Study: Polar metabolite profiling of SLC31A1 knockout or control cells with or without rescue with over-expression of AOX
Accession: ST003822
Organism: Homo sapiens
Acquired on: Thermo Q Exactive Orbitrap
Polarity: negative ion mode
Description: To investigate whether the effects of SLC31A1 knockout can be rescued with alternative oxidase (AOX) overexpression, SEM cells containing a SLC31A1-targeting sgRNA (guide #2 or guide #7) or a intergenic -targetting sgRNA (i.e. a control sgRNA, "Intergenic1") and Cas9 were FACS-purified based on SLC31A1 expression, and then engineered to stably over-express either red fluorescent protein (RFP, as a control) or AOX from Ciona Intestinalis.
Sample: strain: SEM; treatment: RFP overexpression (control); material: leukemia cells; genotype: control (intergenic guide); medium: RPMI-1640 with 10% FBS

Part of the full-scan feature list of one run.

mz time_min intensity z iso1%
485.079 10.19 6.8e4 - -
205.036 10.22 1.4e5 - -
338.045 10.22 9.6e4 - -
287.041 10.22 9.0e4 - -
185.112 10.22 8.3e4 - -
241.036 10.22 7.8e4 - -
159.030 10.22 7.6e4 - -
232.046 10.24 1.1e5 - -
103.004 10.24 8.6e5 - -
399.058 10.24 1.4e5 1 26
171.067 10.24 1.1e5 - -
166.055 10.24 1.0e5 - -
125.995 10.24 9.6e4 - -
565.107 10.24 8.0e4 - -
426.983 10.24 7.2e4 - -
116.983 10.24 6.6e4 - -
154.048 10.24 6.5e4 - -
449.106 10.24 6.5e4 - -
385.027 10.26 2.7e5 1 14
407.009 10.26 1.8e5 - -
337.042 10.27 7.5e5 - -
431.084 10.27 4.3e5 1 19
229.959 10.27 9.7e4 - -
105.015 10.27 8.3e4 - -
154.088 10.27 7.9e4 - -
198.061 10.27 7.8e4 - -
185.009 10.27 6.6e4 - -
179.035 10.27 6.6e4 - -
369.032 10.29 1.5e5 - -
437.095 10.29 6.5e4 - -
407.084 10.29 6.5e5 - -
86.025 10.29 4.0e5 - -
172.025 10.29 3.6e5 - -
459.079 10.29 1.8e5 - -
376.998 10.29 1.1e5 - -
396.972 10.29 8.3e4 - -
349.041 10.29 6.7e4 - -
127.004 10.32 1.1e6 - -
395.028 10.32 9.5e5 1 12
377.018 10.32 6.9e5 1 13
